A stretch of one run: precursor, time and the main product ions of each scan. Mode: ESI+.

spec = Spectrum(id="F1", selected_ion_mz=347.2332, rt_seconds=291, peakList=[(110.073, 0.15), (111.063, 0.19), (120.083, 0.17), (197.114, 0.14), (200.167, 1.00), (201.171, 0.33), (244.129, 0.17), (251.161, 0.14), (319.110, 0.16), (347.230, 0.24)])

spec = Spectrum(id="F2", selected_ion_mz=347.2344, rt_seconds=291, peakList=[(96.065, 0.10), (136.049, 0.07), (154.159, 0.11), (200.166, 1.00), (229.156, 0.14), (230.167, 0.11), (234.153, 0.09), (295.235, 0.06), (345.132, 0.08), (347.234, 0.20)])

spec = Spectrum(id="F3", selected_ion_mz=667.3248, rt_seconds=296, peakList=[(167.062, 0.03), (168.060, 0.02), (185.070, 0.08), (213.062, 0.03), (264.114, 0.43), (265.113, 0.10), (292.109, 1.00), (293.108, 0.14), (294.106, 0.04), (341.198, 0.03)])

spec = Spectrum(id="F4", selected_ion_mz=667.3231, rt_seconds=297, peakList=[(185.072, 0.05), (212.107, 0.03), (213.066, 0.03), (229.121, 0.03), (264.113, 0.66), (265.112, 0.14), (292.108, 1.00), (293.110, 0.30), (313.168, 0.04), (473.282, 0.03)])

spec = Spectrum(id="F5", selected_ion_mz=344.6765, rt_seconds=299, peakList=[(86.090, 0.16), (116.073, 0.96), (250.072, 0.18), (258.198, 0.19), (268.069, 0.17), (287.170, 0.20), (326.093, 0.18), (332.193, 0.22), (335.145, 1.00), (336.150, 0.28)])

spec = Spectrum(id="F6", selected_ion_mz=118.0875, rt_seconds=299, peakList=[(88.326, 0.06), (118.086, 1.00)])

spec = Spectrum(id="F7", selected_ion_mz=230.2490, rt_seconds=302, peakList=[(97.064, 0.20), (135.070, 0.10), (177.144, 0.14), (178.976, 0.12), (181.102, 0.11), (182.103, 0.18), (184.095, 0.12), (210.994, 0.15), (219.037, 0.18), (230.246, 1.00)])

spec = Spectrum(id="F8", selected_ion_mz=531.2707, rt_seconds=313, peakList=[(116.073, 0.30), (118.086, 0.32), (119.087, 1.00), (130.052, 0.22), (183.147, 0.23), (229.153, 0.25), (230.162, 0.24), (360.162, 0.22), (404.239, 0.22), (531.274, 0.26)])

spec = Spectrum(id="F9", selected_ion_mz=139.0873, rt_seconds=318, peakList=[(104.040, 0.15), (109.079, 0.11), (120.028, 0.14), (121.074, 0.14), (139.089, 1.00)])

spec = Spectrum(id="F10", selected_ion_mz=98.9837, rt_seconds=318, peakList=[(98.985, 1.00), (99.045, 0.13)])

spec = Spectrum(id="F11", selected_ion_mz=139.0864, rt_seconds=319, peakList=[(121.079, 0.20), (139.087, 1.00)])

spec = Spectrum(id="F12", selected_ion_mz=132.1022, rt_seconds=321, peakList=[(86.097, 0.82), (132.102, 1.00)])

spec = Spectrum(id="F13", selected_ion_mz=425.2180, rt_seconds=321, peakList=[(167.060, 0.25), (185.073, 0.34), (213.064, 0.25), (262.134, 0.18), (266.128, 0.58), (280.109, 0.24), (280.146, 0.80), (294.119, 0.24), (308.152, 0.37), (425.217, 1.00)])

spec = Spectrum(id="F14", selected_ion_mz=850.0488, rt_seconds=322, peakList=[(212.124, 0.13), (245.939, 0.13), (344.938, 0.13), (543.979, 0.14), (609.122, 0.12), (655.974, 0.15), (807.896, 0.24), (807.999, 1.00), (809.007, 0.21), (850.042, 0.60)])

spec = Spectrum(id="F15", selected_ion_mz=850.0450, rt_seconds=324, peakList=[(359.953, 0.11), (436.948, 0.09), (451.956, 0.15), (563.953, 0.22), (655.965, 0.11), (675.981, 0.31), (807.181, 0.08), (808.001, 1.00), (808.984, 0.20), (850.045, 0.48)])

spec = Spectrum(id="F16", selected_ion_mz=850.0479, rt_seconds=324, peakList=[(166.024, 0.06), (171.989, 0.08), (299.928, 0.07), (464.203, 0.06), (502.767, 0.07), (543.967, 0.06), (675.986, 0.15), (808.005, 1.00), (808.991, 0.12), (850.045, 0.38)])

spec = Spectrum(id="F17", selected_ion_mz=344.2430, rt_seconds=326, peakList=[(97.099, 0.18), (102.049, 0.22), (130.053, 0.67), (148.028, 0.20), (148.060, 0.96), (185.149, 0.21), (243.130, 0.21), (244.142, 0.18), (245.183, 0.18), (344.248, 1.00)])

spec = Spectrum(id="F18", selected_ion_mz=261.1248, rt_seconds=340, peakList=[(139.943, 0.04), (149.124, 0.15), (169.084, 0.18), (183.098, 0.20), (202.134, 0.17), (219.078, 0.20), (240.010, 0.11), (259.128, 0.31), (261.124, 1.00)])

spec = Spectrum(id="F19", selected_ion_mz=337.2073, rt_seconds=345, peakList=[(151.110, 0.21), (164.992, 0.19), (165.049, 0.21), (221.111, 1.00), (225.047, 0.19), (244.134, 0.14), (249.022, 0.14), (277.173, 0.33), (278.176, 0.24), (299.089, 0.12)])

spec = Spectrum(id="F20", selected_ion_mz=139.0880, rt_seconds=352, peakList=[(121.085, 0.27), (139.088, 1.00)])

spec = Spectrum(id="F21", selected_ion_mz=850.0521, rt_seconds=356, peakList=[(223.115, 0.08), (229.117, 0.17), (314.211, 0.08), (334.168, 0.08), (349.933, 0.08), (369.153, 0.10), (808.003, 1.00), (808.959, 0.16), (809.022, 0.10), (850.042, 0.31)])

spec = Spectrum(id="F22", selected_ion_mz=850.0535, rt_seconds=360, peakList=[(201.076, 0.14), (201.122, 0.25), (229.122, 0.12), (357.215, 0.11), (563.961, 0.15), (675.968, 0.12), (807.926, 0.14), (808.012, 1.00), (809.008, 0.11), (850.051, 0.52)])

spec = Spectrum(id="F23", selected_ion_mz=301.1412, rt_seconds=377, peakList=[(140.571, 0.06), (301.140, 1.00)])

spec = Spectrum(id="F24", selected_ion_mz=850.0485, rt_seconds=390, peakList=[(232.080, 0.14), (248.741, 0.10), (272.177, 0.09), (319.922, 0.10), (343.160, 0.10), (563.973, 0.10), (808.004, 1.00), (808.959, 0.14), (809.008, 0.31), (850.054, 0.21)])

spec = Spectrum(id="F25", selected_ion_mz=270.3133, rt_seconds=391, peakList=[(270.050, 0.10), (270.250, 0.07), (270.315, 1.00), (270.676, 0.05)])

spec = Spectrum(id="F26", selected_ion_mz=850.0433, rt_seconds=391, peakList=[(299.923, 0.09), (302.116, 0.13), (318.930, 0.09), (359.957, 0.09), (417.167, 0.09), (431.951, 0.08), (440.001, 0.11), (675.966, 0.17), (807.995, 1.00), (809.010, 0.20)])

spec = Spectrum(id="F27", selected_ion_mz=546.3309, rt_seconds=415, peakList=[(263.045, 0.27), (319.110, 0.50), (320.097, 0.14), (375.125, 0.14), (375.173, 1.00), (376.172, 0.12), (431.233, 0.32), (432.244, 0.14), (487.301, 1.00), (488.303, 0.14)])

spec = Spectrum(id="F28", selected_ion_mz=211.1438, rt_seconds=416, peakList=[(183.146, 0.16), (211.143, 1.00)])

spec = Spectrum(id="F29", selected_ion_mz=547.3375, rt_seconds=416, peakList=[(263.045, 0.66), (319.113, 0.64), (375.169, 1.00), (376.125, 0.17), (376.181, 0.44), (377.175, 0.15), (431.238, 0.45), (432.241, 0.23), (487.296, 0.76), (488.296, 0.42)])

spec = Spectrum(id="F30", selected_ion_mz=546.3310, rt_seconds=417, peakList=[(238.161, 0.14), (247.090, 0.14), (263.042, 0.43), (319.111, 0.23), (375.172, 0.79), (376.164, 0.16), (431.245, 0.39), (487.293, 1.00), (488.297, 0.19), (489.302, 0.13)])

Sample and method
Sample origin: Staphylococcus epidermidis
Acquired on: maXis
Setting: healthy human skin isolate
Extract: methanol
Material: bacterial culture supernatant extract
Medium: Tryptic Soy Broth
Project: Staphylococcus healthy skin isolates
